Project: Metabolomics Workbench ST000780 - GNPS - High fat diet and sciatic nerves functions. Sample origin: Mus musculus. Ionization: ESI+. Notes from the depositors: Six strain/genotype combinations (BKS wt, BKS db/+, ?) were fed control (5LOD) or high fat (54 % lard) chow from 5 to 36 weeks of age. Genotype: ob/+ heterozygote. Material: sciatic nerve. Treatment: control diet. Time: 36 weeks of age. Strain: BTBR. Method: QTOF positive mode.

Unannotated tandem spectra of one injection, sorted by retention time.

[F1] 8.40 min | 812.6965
252.2684:72 264.2682:262 282.2791:98 368.3888:64 444.3311:31 602.6221:134 614.6196:483 616.6368:149 630.6095:25 632.6297:888 634.2814:29 650.6410:190 792.1408:54 794.6812:999 795.8724:65 795.9041:27 796.2913:63 796.5324:107 796.7520:87 796.9630:74 810.0913:28 812.6922:198

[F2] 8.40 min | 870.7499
59.0632:95 264.2688:93 614.6216:100 632.6328:357 650.6441:60 794.6851:764 812.6961:228 867.9494:39 870.7452:999

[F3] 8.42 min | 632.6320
252.2672:64 264.2677:544 282.2774:93 368.3870:23 602.6235:33 614.6198:139 632.6308:999

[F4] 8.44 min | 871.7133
59.0620:143 184.0728:28 264.2678:87 265.2704:45 615.6256:100 632.6337:81 633.6348:385 651.6469:55 794.6876:83 795.6888:999 812.6977:20 813.6970:329 836.6964:42 854.6990:28 868.9442:32

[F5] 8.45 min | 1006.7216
116.9667:21 195.0346:294 264.2675:35 614.6215:34 632.6304:170 650.6416:29 794.6850:454 812.6978:171 1006.7248:999

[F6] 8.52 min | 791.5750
116.9681:54 184.0728:64 195.0363:999 606.5526:177 791.5677:299

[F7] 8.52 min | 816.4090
86.0977:26 124.9999:60 184.0731:999 185.0760:304 634.6469:54 635.6508:152 636.6548:211 652.6577:58 653.6607:188 654.6644:351 798.6898:149 814.0768:86

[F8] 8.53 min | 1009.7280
184.0734:135 815.6990:999 1009.7288:228

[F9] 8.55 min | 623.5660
264.2682:213 265.2719:159 266.2838:28 267.2855:36 282.2789:25 283.2827:35 339.2896:397 340.2939:419 341.3063:64 587.5928:67 605.6038:999 606.5491:26 623.5582:116

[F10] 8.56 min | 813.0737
184.0739:42 252.2691:25 264.2691:343 282.2802:37 602.6226:24 614.6225:146 616.6383:26 632.6326:486 633.6354:53 650.6418:62 794.6859:999 795.6881:153

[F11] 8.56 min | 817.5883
125.0000:41 184.0734:999 185.0763:407 186.0777:152 195.0362:41 635.6516:62 636.6552:87 637.6586:163 653.6611:100 654.6661:133 655.6692:281 799.6955:112 815.0892:67

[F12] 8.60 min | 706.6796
59.0624:36 184.0729:45 245.2263:24 263.2381:71 265.2514:23 407.3139:705 409.3309:999 435.3455:706 573.4830:830 587.5063:21 601.5176:668 671.5590:31 689.5693:173 706.6768:207

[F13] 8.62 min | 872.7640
59.0623:138 184.0732:999 185.0763:138 634.6493:214 652.6580:709 687.6285:884 814.7057:422 869.9183:69

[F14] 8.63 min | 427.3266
59.0648:27 86.0954:12 118.9211:10 162.9467:137 180.9590:16 222.0096:9 222.0227:13 222.0338:13 232.9985:31 240.0224:7 264.2697:105 308.2372:10 324.3221:26 324.8994:11 345.0017:16 406.3202:6 410.4000:12 412.3164:6 418.3228:281 418.8250:15 427.3270:999

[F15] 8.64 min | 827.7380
264.2688:140 265.2721:95 278.2834:21 617.6402:23 628.6360:27 629.6412:155 631.6575:26 646.6490:84 647.6513:472 665.6638:68 809.7018:999

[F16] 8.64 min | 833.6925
59.0625:21 184.0722:56 185.0737:13 264.2697:20 265.2736:21 314.2750:13 629.6518:15 635.6453:33 636.6061:75 636.6545:71 647.6347:14 647.6584:25 648.6041:58 652.6512:18 653.6638:66 654.6064:13 654.6624:175 671.6632:17 775.6071:31 809.6991:20 816.7214:287 833.6884:999

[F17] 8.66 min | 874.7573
184.0733:43 659.6506:95 676.6576:20 677.6611:125 689.6405:999 816.6988:200 839.7134:417 857.7242:206

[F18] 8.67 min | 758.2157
73.0501:7 147.0647:15 184.0738:20 207.0328:17 221.0851:37 281.0514:166 295.0999:11 299.0633:13 326.9649:26 339.2876:23 341.0187:77 355.0712:52 359.0346:11 367.3431:8 400.9853:14 415.0392:50 429.0898:98 503.1075:119 617.5866:17 741.1735:12 741.2016:12 758.2209:999

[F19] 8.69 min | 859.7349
184.0735:29 264.2689:24 292.3002:34 293.3043:36 398.3718:22 649.6595:28 658.6476:31 659.6522:73 660.6560:91 661.6576:217 662.6149:145 663.6733:26 677.6594:73 678.6678:94 679.6703:233 680.6276:37 697.6828:32 801.6830:28 824.6998:27 839.7162:40 841.7218:999 842.7021:24

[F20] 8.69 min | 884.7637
59.0631:23 184.0731:5 195.0371:12 264.2713:16 339.2917:21 423.3834:26 628.6411:24 646.6488:83 664.6585:9 686.6655:12 687.6302:52 689.6478:9 704.6825:13 705.6393:20 797.5381:7 808.7030:202 826.7139:57 866.7332:48 881.9109:7 884.7646:999

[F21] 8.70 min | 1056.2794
184.0723:11 266.9984:12 281.0518:31 297.0838:12 299.0635:11 341.0181:36 354.3062:10 355.0697:189 359.0186:11 371.1016:192 429.0879:115 445.1193:154 503.1110:27 519.1341:21 519.1549:20 605.5566:12 870.6794:22 870.7106:63 973.4496:12 974.6962:10 1039.6262:17 1056.2728:999

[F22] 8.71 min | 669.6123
59.0630:241 369.3038:37 370.3034:31 395.3181:81 396.3164:107 397.3329:49 398.3354:69 410.3347:14 423.3535:14 424.3496:16 424.3681:10 549.4810:23 549.5021:11 550.4908:187 563.4932:11 564.5085:27 578.5314:18 651.6452:36 651.6666:12 652.5375:8 652.5726:15 669.6085:999

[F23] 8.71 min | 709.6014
59.0626:190 133.0840:39 153.1297:17 177.1099:41 186.0832:9 309.2116:59 309.2372:12 323.2212:83 341.2600:13 407.3174:7 409.3139:42 410.3251:21 410.3452:21 411.0302:14 411.3435:21 649.5089:185 692.5032:45 700.9290:134 709.6102:999

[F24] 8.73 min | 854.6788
184.0739:113 521.4238:18 577.5228:14 671.5862:18 692.6932:16 713.6447:250 778.5945:15 779.6139:22 795.5845:49 815.6981:69 816.7071:59 833.6066:13 836.7127:23 837.6887:107 838.6888:86 839.6989:14 841.7012:14 844.6747:149 845.6803:100 846.6833:67 847.6856:23 854.6680:999

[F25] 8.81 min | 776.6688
100.1131:61 184.0728:117 341.2971:23 385.2838:31 591.5275:68 591.5639:42 661.6130:999 716.4531:28 774.1691:23

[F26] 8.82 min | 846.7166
184.0742:964 185.0773:334 186.0783:121 649.6268:33 661.6137:999 788.6135:98 811.6876:44 829.7181:50 843.9634:93

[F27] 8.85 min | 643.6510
267.2693:26 268.2725:22 341.3047:656 342.3084:627 606.6225:27 607.5660:54 608.5663:999 610.1849:37 626.5793:69

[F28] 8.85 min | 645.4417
341.3049:107 342.3095:260 343.3125:289 344.3152:140 608.5698:89 609.5716:113 610.5762:999 628.5884:40 645.4442:37

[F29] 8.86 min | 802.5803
184.0726:521 185.0761:49 265.2628:22 267.2713:88 341.3047:529 359.3142:828 427.2520:999 483.3880:143 604.5986:44 622.6112:137 640.6252:160 661.6111:830 687.6284:220 767.5647:36 784.6613:104 785.5619:105 785.6054:22

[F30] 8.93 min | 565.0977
116.9687:31 195.0362:285 268.9511:32 310.9982:55 329.0082:123 353.0455:33 371.0549:999

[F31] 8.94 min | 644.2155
341.3059:201 342.3097:284 343.3128:92 607.5667:56 608.5670:779 609.5705:999 627.5812:29

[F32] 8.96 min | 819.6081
116.9681:52 184.0738:54 195.0365:999 819.6038:113

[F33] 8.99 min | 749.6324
59.0627:118 184.0738:26 185.0737:7 264.2697:23 296.2950:5 341.3051:5 606.5751:5 607.5680:30 608.5754:6 614.6158:15 632.6324:125 634.5890:57 647.5684:7 648.5616:30 650.6469:49 651.5268:7 731.5167:7 749.6331:999

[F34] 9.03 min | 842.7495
184.0735:342 217.0188:546 218.0229:70 284.2984:26 644.6425:34 647.5605:116 648.5593:800 657.5858:22 662.6797:642 680.6895:999 689.6418:183 701.6485:20 824.7234:87

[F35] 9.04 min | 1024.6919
184.0734:24 195.0360:102 689.6431:664 788.6067:21 830.6622:607 964.6839:23 989.7990:16 989.8372:24 1024.6819:999

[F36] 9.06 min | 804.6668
184.0744:85 547.4720:45 573.4904:119 575.4972:21 601.5162:74 619.5634:62 663.6256:55 689.6443:999 746.6019:22 787.6115:28 804.6769:940

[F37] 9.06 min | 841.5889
184.0735:141 217.0181:616 647.5571:999 782.6301:37 823.7173:42 837.6816:21 841.5857:425

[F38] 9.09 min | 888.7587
261.2219:35 339.2903:48 426.4048:39 571.4716:115 573.4855:102 575.5026:188 589.4832:130 591.4960:82 597.4865:52 599.5019:161 601.5178:138 617.5116:66 689.6432:100 690.6450:35 691.6492:115 703.6604:601 709.6664:32 830.6628:89 835.7184:54 853.7269:990 871.7344:51 888.7552:999

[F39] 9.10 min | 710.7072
59.0623:131 89.0612:7 100.1102:5 150.1548:6 313.2742:9 341.2882:13 409.3318:62 410.3342:35 411.3410:48 412.3427:11 435.3528:11 436.3455:14 437.3428:11 437.3596:11 438.3750:15 465.3935:6 577.5052:8 595.5622:17 604.5306:41 605.5455:86 652.6392:40 710.7162:999

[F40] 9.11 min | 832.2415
184.0742:163 221.0853:25 281.0498:43 355.0689:153 429.0871:32 503.1071:33 647.5994:66 689.6448:101 690.6473:999 691.6508:861 717.6754:26 832.2362:652

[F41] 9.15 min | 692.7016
59.0633:78 265.2494:23 393.2428:22 577.5173:999 634.6456:34 692.7043:580

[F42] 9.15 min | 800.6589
184.0730:32 252.2687:30 264.2695:121 590.5860:75 602.5861:291 604.5983:48 620.5950:317 638.6054:39 659.6017:27 685.6165:37 782.6473:999 800.6545:600

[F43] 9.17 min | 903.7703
59.0624:39 184.0730:60 603.5349:17 604.5353:21 706.7035:63 717.6730:15 718.6771:178 724.7134:179 844.6799:40 845.6795:684 868.7443:76 886.7659:142 903.7691:999

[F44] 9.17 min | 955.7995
59.0631:30 184.0722:23 682.5560:7 706.7322:7 760.5885:19 761.5831:151 836.6329:8 845.6870:11 870.7123:9 872.7101:7 894.6530:8 894.7007:9 895.5800:7 895.6906:114 897.6144:5 897.7076:80 952.7275:13 955.8036:999

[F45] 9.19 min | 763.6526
58.8907:7 59.0625:149 125.0015:12 184.0748:183 185.0777:46 186.0780:14 310.3087:61 339.2847:42 339.2982:9 494.4188:6 578.5184:41 605.5444:9 646.6594:29 648.5958:7 746.5694:41 746.6144:8 763.6486:999

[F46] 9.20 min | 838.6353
521.4553:104 547.4709:450 549.4879:999 550.4920:27 551.5031:126 564.4721:20 565.4746:67 575.5074:47 577.5206:191 593.5060:21 655.6237:135 761.5096:57 773.5399:64 778.6172:25 779.6131:331 782.5522:20 782.5757:25 803.7120:166 821.5925:21 821.7249:166

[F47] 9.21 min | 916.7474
184.0729:91 599.5034:60 601.5162:98 617.5198:32 619.5217:21 858.6967:999 881.7582:254 895.7079:28 899.7701:50

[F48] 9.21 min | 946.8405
59.0643:19 100.1117:37 184.0737:102 195.0349:42 253.0922:66 254.0925:28 504.3370:16 504.3540:18 578.2755:30 590.4522:29 846.6931:24 847.6968:145 859.6954:62 870.7288:42 873.7172:245 874.7230:28 886.5925:30 887.6476:19 894.6927:33 895.7122:22 902.6545:19 946.8436:999

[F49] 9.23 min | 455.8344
86.0990:24 124.9997:22 163.0159:26 321.2091:999 339.2194:80 407.3178:164 425.3307:24 455.8327:320

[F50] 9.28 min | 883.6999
184.0734:119 711.6223:80 835.6190:123 872.7084:999 873.7144:66 883.6989:500

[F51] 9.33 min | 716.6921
59.0628:429 339.2891:10 680.6227:15 716.6913:999

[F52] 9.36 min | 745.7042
70.0689:8 88.0770:268 184.0738:39 185.0805:10 437.3769:32 465.3798:10 603.5198:6 603.5405:35 604.5358:120 604.5746:12 630.5435:97 641.4936:27 641.5247:6 727.6039:32 728.5445:25 728.6359:13 745.7056:999

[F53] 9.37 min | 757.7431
83.0883:18 100.1131:275 184.0708:8 265.2753:9 337.2465:17 338.2444:16 559.5729:7 577.5723:6 675.5888:110 697.5176:14 697.5834:55 699.4923:6 722.6044:6 739.6199:25 757.7410:999

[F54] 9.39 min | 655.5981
59.0622:384 339.2899:16 340.3020:37 343.3301:11 368.3931:16 396.3484:46 620.6071:207 637.5914:65 637.6182:29 638.6027:43 638.6212:33 638.6321:22 653.5074:22 655.5982:999

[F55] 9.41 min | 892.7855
313.2719:22 339.2922:22 465.3570:25 547.4692:38 573.4857:34 575.5026:999 577.5174:400 578.5225:36 579.5256:34 592.5011:29 593.5092:75 601.5177:450 603.5342:560 618.5202:23 619.5247:84 689.6425:24 709.6105:25 833.6044:36 839.7467:40 857.7576:730 875.7667:263 892.7899:841

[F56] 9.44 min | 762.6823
184.0729:346 185.0752:42 311.2578:30 463.3778:298 465.3941:323 467.4078:40 489.3932:277 491.4086:631 493.4208:50 517.4256:119 519.4385:126 521.4545:125 545.4529:41 547.4704:510 549.4857:67 573.4865:91 575.5019:999 577.5188:67 601.5158:63 603.5308:76 680.6251:29 745.6364:84

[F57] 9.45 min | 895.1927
146.9817:123 575.5041:48 576.5040:130 577.5103:147 579.5271:36 602.5208:34 603.5250:75 604.5364:78 605.5384:90 689.6418:250 690.6468:101 711.6232:759 712.6247:462 835.6154:999 836.6216:653 859.7662:172 877.7724:32 892.8108:37 895.1931:525

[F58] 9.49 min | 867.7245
549.4879:183 550.4911:342 551.4977:46 552.5045:104 575.5032:257 576.5040:526 577.5192:411 578.5179:999 579.5221:27 593.5048:40 594.5167:31 611.4719:27 662.6131:50 684.5706:35 684.5977:70 807.5782:29 808.5953:108 808.6287:35 808.6602:57 832.7443:186 839.7114:28 850.7585:277

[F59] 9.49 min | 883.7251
184.0733:112 217.0187:24 689.6169:64 711.6260:70 835.6164:114 872.7085:999 873.7101:105 883.7224:538

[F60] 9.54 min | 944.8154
184.0733:76 341.3067:66 359.3163:137 401.2888:30 471.2249:34 483.3864:63 491.3724:113 493.3886:28 501.3976:54 553.2983:57 569.3331:291 597.4359:37 599.5005:135 601.5144:67 629.5443:33 781.6374:63 788.6348:36 798.6642:27 799.6735:92 845.6802:29 886.7250:999 909.7919:160
